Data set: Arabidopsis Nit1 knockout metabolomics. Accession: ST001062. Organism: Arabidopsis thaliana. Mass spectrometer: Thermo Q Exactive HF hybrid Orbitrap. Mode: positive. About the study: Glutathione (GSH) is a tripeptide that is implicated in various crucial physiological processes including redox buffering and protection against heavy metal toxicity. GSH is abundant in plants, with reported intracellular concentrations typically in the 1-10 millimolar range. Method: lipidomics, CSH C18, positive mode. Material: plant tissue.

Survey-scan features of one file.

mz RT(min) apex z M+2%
163.1329 0.10 1.4e6 - -
149.0235 0.14 2.6e6 - -
149.0235 0.17 2.8e6 - -
163.1329 0.24 1.4e6 - -
163.1329 0.29 1.3e6 - -
202.1259 0.37 2.5e6 - -
252.1085 0.38 4.9e6 - -
365.1053 0.38 4.6e6 - -
611.1607 0.38 4.3e6 1 -
237.0691 0.38 3.5e6 - -
160.0756 0.38 3.3e6 - -
741.2235 0.38 3.1e6 - -
236.1676 0.38 2.2e6 - -
400.1457 0.38 1.1e6 - -
198.0967 0.38 1.0e6 - -
287.0551 0.38 8.5e5 - -
166.0533 0.38 7.0e5 - -
535.1812 0.39 4.8e6 1 -
332.1341 0.39 4.8e6 - -
149.0234 0.39 3.9e6 - -
433.1129 0.39 3.0e6 1 -
163.0753 0.39 2.9e6 - -
158.0812 0.39 2.3e6 - -
283.1323 0.39 2.1e6 - -
576.1789 0.39 2.1e6 - -
337.0898 0.39 2.0e6 - -
194.0848 0.39 1.7e6 - -
180.0866 0.39 1.4e6 - -
282.1550 0.39 1.3e6 - -
136.0619 0.39 1.3e6 - -
570.2184 0.39 1.2e6 - -
610.2134 0.39 1.1e6 - -
180.0688 0.39 1.1e6 - -
236.1137 0.39 1.1e6 - -
250.0148 0.39 1.1e6 - -
258.0981 0.39 1.0e6 - -
320.1342 0.39 9.5e5 - -
162.0550 0.39 9.2e5 - -
398.1668 0.39 8.8e5 - -
145.0495 0.39 8.5e5 - -
649.1163 0.39 8.2e5 - -
337.1605 0.39 8.1e5 - -
302.1237 0.39 6.8e5 - -
124.0393 0.39 6.6e5 - -
779.1797 0.39 6.0e5 - -
503.1923 0.39 5.6e5 - -
593.1848 0.39 5.2e5 - -
185.0324 0.39 3.0e6 - -
409.1107 0.39 2.9e6 - -
591.1479 0.39 2.7e6 - -
313.0322 0.39 1.8e6 - -
219.0267 0.39 1.8e6 - -
302.1348 0.39 1.6e6 - -
365.1209 0.39 1.6e6 - -
390.1757 0.39 1.4e6 - -
540.2446 0.39 1.4e6 - -
538.2286 0.39 1.2e6 - -
193.1258 0.39 9.5e5 - -
373.0794 0.39 9.2e5 - -
487.1924 0.39 9.2e5 - -
249.0372 0.39 8.9e5 - -
437.0779 0.39 7.8e5 - -
409.1835 0.39 7.7e5 - -
193.0861 0.39 7.2e5 - -
480.1272 0.39 7.2e5 - -
182.0814 0.39 7.0e5 - -
138.0550 0.39 7.0e5 - -
203.0527 0.39 6.2e5 - -
337.0720 0.40 3.4e6 - -
240.8663 0.40 3.0e6 - -
143.0816 0.40 2.9e6 - -
303.0843 0.40 2.5e6 - -
256.0017 0.40 2.1e6 - -
254.1613 0.40 2.0e6 - -
291.0842 0.40 1.8e6 - -
192.1419 0.40 1.8e6 - -
393.1346 0.40 1.7e6 - -
261.1560 0.40 1.6e6 - -
372.9272 0.40 1.6e6 - -
558.2814 0.40 1.3e6 1 -
341.8180 0.40 1.3e6 - -
364.0827 0.40 1.1e6 - -
559.1584 0.40 1.0e6 - -
299.0529 0.40 9.5e5 - -
335.1105 0.40 9.4e5 - -
150.0065 0.40 9.1e5 - -
356.9534 0.40 8.7e5 - -
517.1709 0.40 6.9e5 - -
554.9913 0.40 6.3e5 - -
374.1210 0.40 4.8e5 - -
339.0685 0.40 4.3e5 - -
223.8762 0.40 3.9e6 - -
274.8734 0.40 3.6e6 - -
145.1449 0.40 2.4e6 - -
307.1767 0.40 2.0e6 - -
173.1398 0.40 1.9e6 - -
222.9883 0.40 1.7e6 - -
273.9735 0.40 1.5e6 - -
538.1326 0.40 1.4e6 1 -
141.9129 0.40 1.4e6 - -
150.0776 0.40 1.1e6 - -
296.0661 0.40 9.8e5 - -
241.1548 0.40 8.2e5 - -
427.1732 0.40 7.4e5 - -
121.0649 0.40 7.1e5 - -
291.1816 0.40 6.8e5 - -
408.7890 0.40 5.9e5 - -
416.9985 0.40 5.5e5 - -
159.1241 0.40 5.2e5 - -
526.0364 0.40 4.9e5 - -
206.8860 0.41 4.7e6 - -
292.8454 0.41 2.1e6 - -
122.9246 0.41 2.1e6 - -
307.8375 0.41 2.1e6 - -
132.1263 0.41 2.0e6 - -
188.1758 0.41 1.7e6 - -
151.0354 0.41 1.5e6 - -
132.1019 0.41 1.5e6 - -
236.9050 0.41 1.1e6 - -
379.0428 0.41 1.0e6 - -
320.8665 0.41 9.9e5 - -
156.0422 0.41 8.9e5 - -
202.0300 0.41 7.5e5 - -
465.0566 0.41 6.6e5 - -
509.1193 0.41 6.1e5 - -
160.1081 0.41 5.9e5 - -
133.0608 0.41 5.0e5 - -
201.0888 0.41 4.6e5 - -
230.0976 0.41 4.6e5 - -
248.2083 0.41 4.4e5 - -
166.0864 0.42 2.7e6 1 -
175.1191 0.42 1.9e6 - -
189.0525 0.42 8.8e5 - -
170.0663 0.42 8.5e5 - -
179.1180 0.42 7.9e5 - -
148.1140 0.42 7.1e5 - -
233.1320 0.42 7.1e5 - -
189.1598 0.42 6.7e5 - -
233.0788 0.42 6.6e5 - -
130.0976 0.42 6.1e5 - -
164.0741 0.42 5.5e5 - -
192.0768 0.42 4.4e5 - -
170.0037 0.42 1.8e6 - -
132.0478 0.42 1.4e6 - -
198.0351 0.42 1.1e6 - -
220.1181 0.42 1.0e6 - -
195.1229 0.42 6.2e5 - -
128.1435 0.42 4.9e5 - -
168.0455 0.42 4.5e5 - -
129.0369 0.43 2.7e6 - -
191.1214 0.43 9.9e5 - -
305.0999 0.43 8.3e5 - -
214.1016 0.43 7.5e5 - -
229.0375 0.43 4.9e5 - -
160.0791 0.44 4.3e6 1 6
358.1134 0.44 1.6e6 - -
277.0323 0.44 1.1e6 - -
173.0576 0.44 1.0e6 - -
200.0739 0.44 8.0e5 - -
275.0431 0.44 6.4e5 - -
147.0632 0.44 5.7e5 - -
409.1626 0.44 4.3e6 1 -
259.0481 0.44 2.8e6 - -
392.0745 0.44 1.8e6 - -
344.0533 0.44 1.2e6 - -
323.0531 0.44 8.3e5 - -
399.1534 0.44 7.6e5 - -
387.1417 0.44 7.4e5 - -
439.1366 0.44 7.2e5 - -
174.0949 0.44 6.9e5 - -
241.0838 0.44 6.5e5 - -
564.2209 0.44 5.9e5 - -
398.1670 0.44 5.2e5 - -
371.1467 0.44 5.1e5 - -
633.1450 0.44 5.0e5 - -
418.2077 0.44 4.9e5 - -
374.1211 0.44 4.5e5 - -
157.0836 0.44 4.5e5 - -
559.2885 0.45 4.7e6 1 -
369.1184 0.45 4.3e6 1 -
188.1105 0.45 4.3e6 1 -
404.2281 0.45 3.9e6 1 -
192.0656 0.45 3.7e6 1 -
229.1548 0.45 3.6e6 1 -
535.1813 0.45 3.5e6 1 -
191.1431 0.45 2.8e6 - -
221.0922 0.45 2.8e6 1 -
349.1262 0.45 2.5e6 1 -
209.1538 0.45 2.3e6 1 -
257.1021 0.45 2.1e6 - -
146.0603 0.45 2.0e6 - -
387.2015 0.45 1.9e6 1 -
319.1154 0.45 1.8e6 - -
133.1012 0.45 1.7e6 - -
406.2076 0.45 1.7e6 - -
561.3052 0.45 1.7e6 1 -
404.1918 0.45 1.7e6 1 -
225.1486 0.45 1.6e6 - -
371.2068 0.45 1.6e6 - -
409.1838 0.45 1.6e6 - -
335.1605 0.45 1.5e6 - -
517.1709 0.45 1.3e6 - -
503.3218 0.45 1.2e6 - -
432.2592 0.45 1.2e6 - -
610.2133 0.45 1.2e6 1 -
147.0442 0.45 1.0e6 - -
218.1210 0.45 9.7e5 - -
363.1417 0.45 9.4e5 - -
137.0962 0.45 9.4e5 - -
189.1276 0.45 9.1e5 - -
323.2582 0.45 7.9e5 - -
369.1908 0.45 7.8e5 - -
144.1748 0.45 7.6e5 - -
298.1862 0.45 7.6e5 - -
380.1918 0.45 7.5e5 - -
416.2648 0.45 7.3e5 - -
305.1497 0.45 7.0e5 - -
183.1017 0.45 6.9e5 - -
170.1177 0.45 6.8e5 - -
328.1970 0.45 6.8e5 - -
182.0813 0.45 6.6e5 - -
406.2440 0.45 6.6e5 - -
180.0690 0.45 6.2e5 - -
147.0554 0.45 6.2e5 - -
135.1169 0.45 5.9e5 - -
373.1164 0.45 5.8e5 - -
321.1448 0.45 5.7e5 - -
427.1370 0.45 5.7e5 - -
151.0755 0.45 5.4e5 - -
163.1119 0.45 5.4e5 - -
573.2696 0.45 5.4e5 - -
149.0962 0.45 5.3e5 - -
538.3590 0.45 5.2e5 - -
210.0892 0.45 5.2e5 - -
323.1243 0.45 5.1e5 - -
778.2919 0.45 5.1e5 - -
323.0897 0.45 4.6e5 - -
213.0906 0.45 4.6e5 - -
345.1313 0.45 4.5e5 - -
133.0761 0.46 2.9e6 - -
172.1333 0.46 2.7e6 - -
595.2502 0.46 1.5e6 - -
240.0819 0.46 1.1e6 - -
195.0622 0.46 8.0e5 - -
167.1068 0.46 7.7e5 - -
543.3146 0.46 6.7e5 - -
191.1102 0.46 5.3e5 - -
193.1436 0.46 4.7e5 - -
813.2585 0.46 1.8e6 1 -
353.1347 0.46 1.4e6 - -
235.1806 0.46 1.0e6 - -
285.1103 0.46 8.4e5 - -
201.0661 0.46 8.1e5 - -
186.1491 0.46 7.0e5 - -
229.1438 0.46 6.7e5 - -
264.1807 0.46 5.2e5 - -
138.1279 0.46 5.1e5 - -
355.0640 0.47 4.4e6 - -
258.1339 0.47 4.1e6 - -
279.0633 0.47 2.8e6 - -
381.1661 0.47 2.2e6 - -
200.0177 0.47 1.7e6 - -
286.1651 0.47 1.4e6 - -
144.0479 0.47 1.0e6 - -
182.0272 0.47 1.0e6 - -
200.1282 0.47 1.0e6 - -
147.0918 0.47 6.6e5 - -
247.1840 0.47 5.9e5 - -
185.1175 0.47 4.3e5 - -
242.1753 0.48 2.7e6 1 -
149.1174 0.48 2.4e6 - -
236.1131 0.48 2.2e6 - -
251.1856 0.48 1.9e6 - -
212.1648 0.48 1.9e6 - -
239.1281 0.48 1.1e6 - -
179.1067 0.48 1.0e6 - -
214.1002 0.48 9.7e5 - -
205.0975 0.48 7.2e5 - -
150.0949 0.48 6.4e5 - -
277.0840 0.48 5.8e5 - -
257.0424 0.48 5.7e5 - -
256.1546 0.48 5.3e5 - -
265.1408 0.48 5.1e5 - -
212.0921 0.48 4.9e5 - -
279.0841 0.48 4.4e5 - -
237.1093 0.48 2.5e6 - -
128.0530 0.48 2.0e6 - -
217.1073 0.48 1.8e6 - -
230.1754 0.48 1.7e6 - -
152.0708 0.48 1.3e6 - -
302.1602 0.48 1.1e6 - -
295.0583 0.48 1.0e6 - -
235.0733 0.48 9.5e5 - -
180.0656 0.48 9.5e5 - -
159.0653 0.48 8.1e5 - -
144.9823 0.48 7.9e5 - -
230.0073 0.48 7.7e5 - -
284.1856 0.48 6.2e5 - -
193.0505 0.48 5.6e5 - -
447.1766 0.48 5.2e5 - -
234.1339 0.48 4.9e5 - -
214.1443 0.48 4.7e5 - -
423.2028 0.48 4.7e5 - -
216.1960 0.49 4.9e6 1 -
209.2015 0.49 3.5e6 1 -
200.1647 0.49 1.6e6 - -
254.1520 0.49 7.4e5 - -
198.1491 0.49 6.7e5 - -
168.1021 0.50 1.1e6 - -
309.2275 0.50 8.0e5 - -
261.2540 0.50 4.7e5 - -
289.2488 0.50 4.5e6 - -
207.1593 0.50 2.2e6 1 -
282.1469 0.50 2.1e6 1 -
266.1729 0.50 1.7e6 - -
183.0783 0.50 1.1e6 - -
213.1603 0.50 7.8e5 - -
181.1224 0.50 7.0e5 1 -
224.1859 0.50 6.8e5 - -
236.1318 0.50 5.7e5 - -
180.1749 0.50 4.4e5 - -
163.1330 0.51 3.5e6 1 -
227.1279 0.51 1.1e6 1 -
154.1228 0.51 6.7e5 - -
246.1703 0.51 5.4e5 - -
180.1596 0.51 5.1e5 - -
251.1249 0.51 4.6e5 - -
214.1798 0.52 9.1e5 1 -
298.1781 0.52 7.5e5 - -
282.2044 0.52 6.8e5 - -
215.1389 0.52 5.2e5 - -
243.2071 0.52 4.5e5 - -
230.2117 0.52 2.1e6 1 -
264.2326 0.52 4.3e5 - -
225.1964 0.53 1.8e6 1 -
158.0966 0.53 1.7e6 1 -
265.1405 0.53 1.4e6 1 -
130.1592 0.55 3.0e6 - -
256.1699 0.55 2.5e6 1 -
665.4058 0.55 1.1e6 1 -
292.2638 0.56 3.2e6 1 -
272.2335 0.56 4.7e5 - -
211.1696 0.56 2.1e6 1 -
193.1590 0.56 2.0e6 1 -
187.1265 0.56 1.9e6 - -
175.1483 0.56 1.1e6 1 -
219.1745 0.56 7.2e5 1 -
256.0803 0.58 2.4e6 - -
201.0484 0.58 2.4e6 1 -
321.2033 0.58 2.1e6 1 9
272.0543 0.58 1.7e6 - -
340.2486 0.58 1.4e6 1 -
170.1000 0.58 1.3e6 - -
281.1523 0.58 7.3e5 - -
278.1357 0.58 6.8e5 - -
490.3321 0.58 4.4e5 - -
337.1987 0.58 2.4e6 1 -
345.2043 0.58 5.4e5 - -
305.2111 0.58 5.4e5 - -
299.2009 0.58 4.8e5 2 -
361.1777 0.58 4.5e5 - -
279.0937 0.59 2.3e6 1 -
291.1957 0.59 1.1e6 1 -
272.2223 0.59 9.7e5 - -
254.2116 0.59 4.3e5 - -
181.1225 0.60 1.0e6 - -
192.1385 0.61 9.9e5 - -
214.1019 0.61 9.4e5 - -
255.1594 0.61 4.8e5 - -
229.0686 0.62 6.0e5 - -
191.1644 0.62 5.6e5 - -
343.2958 0.62 1.0e6 - -
377.1939 0.62 5.8e5 - -
130.1593 0.64 2.6e6 - -
323.2220 0.64 7.9e5 - -
158.1541 0.64 7.0e5 - -
248.1141 0.64 4.8e5 - -
160.0759 0.64 4.7e5 - -
225.1963 0.65 4.0e6 1 -
368.2799 0.65 2.8e6 1 -
275.2009 0.65 2.3e6 - -
345.2041 0.65 1.4e6 1 -
257.1902 0.65 1.1e6 1 -
361.1778 0.65 1.0e6 1 5
329.0054 0.65 9.0e5 - -
327.0084 0.65 8.6e5 - -
305.2113 0.65 8.1e5 1 -
1048.8257 0.66 2.5e6 - -
839.6623 0.66 4.6e5 - -
1052.8301 0.67 1.6e6 2 -
1052.5795 0.67 1.2e6 2 -
839.4619 0.67 5.0e5 - -
1052.3287 0.67 4.4e5 - -
271.1695 0.68 1.4e6 1 -
271.1444 0.68 1.3e6 - -
419.2407 0.68 6.1e5 - -
414.2854 0.68 5.8e5 - -
435.2148 0.68 5.1e5 - -
453.1678 0.69 1.1e6 1 -
437.1938 0.69 8.8e5 1 -
